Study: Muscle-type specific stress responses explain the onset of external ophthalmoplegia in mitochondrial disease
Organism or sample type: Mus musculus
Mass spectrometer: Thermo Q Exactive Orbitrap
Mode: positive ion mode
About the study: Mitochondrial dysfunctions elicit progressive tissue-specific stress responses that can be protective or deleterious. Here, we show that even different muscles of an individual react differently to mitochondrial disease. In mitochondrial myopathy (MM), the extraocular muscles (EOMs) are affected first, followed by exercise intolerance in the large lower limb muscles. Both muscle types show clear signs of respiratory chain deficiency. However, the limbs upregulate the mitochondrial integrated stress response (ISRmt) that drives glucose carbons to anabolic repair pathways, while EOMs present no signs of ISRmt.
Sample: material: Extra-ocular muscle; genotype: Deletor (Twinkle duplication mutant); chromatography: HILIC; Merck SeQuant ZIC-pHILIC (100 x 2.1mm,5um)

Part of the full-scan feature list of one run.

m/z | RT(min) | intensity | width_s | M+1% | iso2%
234.077 | 12.76 | 4.2e6 | 46 | 8 | -
283.019 | 12.78 | 1.7e7 | 12 | 7 | 2
305.001 | 12.78 | 9.8e6 | 11 | 7 | 2
305.098 | 12.78 | 9.1e6 | 9 | 13 | 2
74.097 | 12.78 | 8.4e6 | 6 | - | -
327.080 | 12.78 | 7.4e6 | 9 | 11 | 2
278.063 | 12.78 | 3.6e6 | 12 | 7 | 2
261.037 | 12.78 | 3.3e6 | 12 | 6 | 2
326.983 | 12.80 | 3.3e6 | 12 | 9 | 2
62.982 | 12.82 | 1.2e7 | 5 | - | -
128.953 | 12.84 | 5.3e7 | 12 | - | -
64.016 | 12.88 | 9.0e6 | 9 | - | -
296.918 | 12.90 | 2.5e6 | 33 | 4 | 2
74.096 | 12.92 | 8.7e6 | 6 | - | -
128.953 | 12.94 | 6.2e7 | 21 | 1 | 1
118.086 | 12.94 | 1.9e7 | 81 | - | -
168.946 | 12.94 | 1.3e7 | 33 | 1 | -
114.066 | 12.94 | 3.3e6 | 24 | - | -
106.972 | 12.94 | 2.5e6 | 29 | - | -
234.918 | 12.96 | 7.7e6 | 33 | 3 | -
274.910 | 12.96 | 6.2e6 | 27 | 3 | -
62.982 | 13.03 | 1.3e7 | 26 | - | -
64.016 | 13.03 | 7.8e6 | 11 | - | -
156.077 | 13.07 | 5.3e6 | 33 | - | -
74.096 | 13.17 | 1.0e7 | 11 | - | -
62.982 | 13.31 | 7.4e6 | 12 | - | -
74.096 | 13.33 | 9.8e6 | 5 | - | -
74.096 | 13.41 | 1.0e7 | 12 | - | -
74.097 | 13.47 | 9.3e6 | 5 | - | -
78.956 | 13.49 | 2.5e6 | 5 | - | -
144.927 | 13.53 | 4.5e6 | 36 | 2 | 8
132.077 | 13.63 | 2.8e7 | 5 | 5 | -
78.956 | 13.63 | 3.8e6 | 17 | - | -
94.930 | 13.65 | 2.5e6 | 7 | - | -
74.096 | 13.71 | 1.0e7 | 6 | - | -
160.901 | 13.71 | 8.0e6 | 11 | - | -
176.875 | 13.71 | 7.0e6 | 6 | - | -
94.930 | 13.71 | 4.8e6 | 4 | - | -
74.096 | 13.79 | 1.0e7 | 4 | - | -
160.901 | 13.84 | 1.6e7 | 18 | 1 | 15
156.077 | 13.84 | 3.3e6 | 18 | - | -
78.956 | 13.88 | 3.7e6 | 19 | - | -
74.096 | 14.00 | 1.1e7 | 5 | - | -
96.928 | 14.02 | 2.5e6 | 32 | - | -
94.930 | 14.04 | 1.6e7 | 5 | - | -
78.956 | 14.04 | 3.1e6 | 30 | - | -
176.875 | 14.06 | 3.6e7 | 34 | - | -
160.901 | 14.06 | 1.1e7 | 6 | - | -
178.873 | 14.06 | 8.1e6 | 34 | - | -
156.077 | 14.06 | 2.5e6 | 27 | - | -
94.930 | 14.10 | 1.6e7 | 6 | - | -
74.096 | 14.10 | 1.1e7 | 14 | - | -
94.930 | 14.24 | 1.7e7 | 14 | - | -
118.086 | 14.24 | 1.7e7 | 30 | - | -
74.096 | 14.24 | 1.2e7 | 15 | - | -
114.066 | 14.24 | 2.9e6 | 25 | - | -
94.930 | 14.38 | 1.2e7 | 14 | - | -
74.096 | 14.42 | 1.1e7 | 14 | - | -
118.086 | 14.63 | 1.3e7 | 13 | - | -
203.150 | 14.67 | 5.4e6 | 18 | - | -
74.096 | 14.73 | 1.1e7 | 7 | - | -
74.096 | 14.87 | 1.1e7 | 11 | - | -
74.096 | 15.13 | 1.1e7 | 13 | - | -
62.060 | 15.17 | 4.0e6 | 6 | - | -
118.086 | 15.21 | 1.3e7 | 7 | - | -
104.107 | 15.25 | 5.5e6 | 6 | 6 | -
104.107 | 15.31 | 1.5e7 | 5 | - | -
62.060 | 15.35 | 6.0e6 | 6 | - | -
104.107 | 15.37 | 2.9e7 | 5 | - | -
62.060 | 15.39 | 6.2e6 | 13 | - | -
74.096 | 15.45 | 1.4e7 | 13 | - | -
104.107 | 15.53 | 1.0e8 | 4 | - | -
62.060 | 15.57 | 3.6e6 | 9 | - | -
118.086 | 15.59 | 1.6e7 | 39 | - | -
104.107 | 15.62 | 1.4e8 | 21 | - | -
104.107 | 15.66 | 1.5e8 | 6 | 5 | -
74.096 | 15.70 | 1.5e7 | 12 | - | -
114.066 | 15.74 | 2.9e6 | 41 | - | -
105.110 | 15.78 | 6.6e6 | 9 | - | -
74.096 | 15.82 | 1.7e7 | 9 | 0 | -
74.096 | 15.88 | 1.5e7 | 6 | 0 | -
104.107 | 15.94 | 7.8e7 | 14 | - | -
74.096 | 16.06 | 1.5e7 | 8 | - | -
118.086 | 16.06 | 1.3e7 | 6 | - | -
74.096 | 16.33 | 1.2e7 | 15 | - | -
246.181 | 16.39 | 9.7e6 | 17 | 11 | 1
130.086 | 16.41 | 4.8e6 | 17 | 7 | -
147.113 | 16.43 | 1.9e7 | 17 | 0 | -
74.096 | 16.53 | 1.1e7 | 6 | - | -
118.086 | 16.59 | 1.4e7 | 36 | - | -
112.087 | 16.69 | 4.8e6 | 12 | 5 | -
112.087 | 16.79 | 7.2e6 | 6 | 8 | -
175.119 | 16.93 | 1.4e7 | 6 | - | -
118.086 | 16.97 | 1.4e7 | 27 | - | -
74.096 | 16.97 | 1.2e7 | 30 | - | -
112.087 | 16.97 | 1.1e7 | 12 | 6 | -
112.087 | 17.07 | 1.3e7 | 7 | 0 | -
175.119 | 17.09 | 4.6e7 | 9 | 7 | -
112.087 | 17.17 | 1.4e7 | 44 | 6 | -
175.119 | 17.18 | 4.7e7 | 9 | - | -
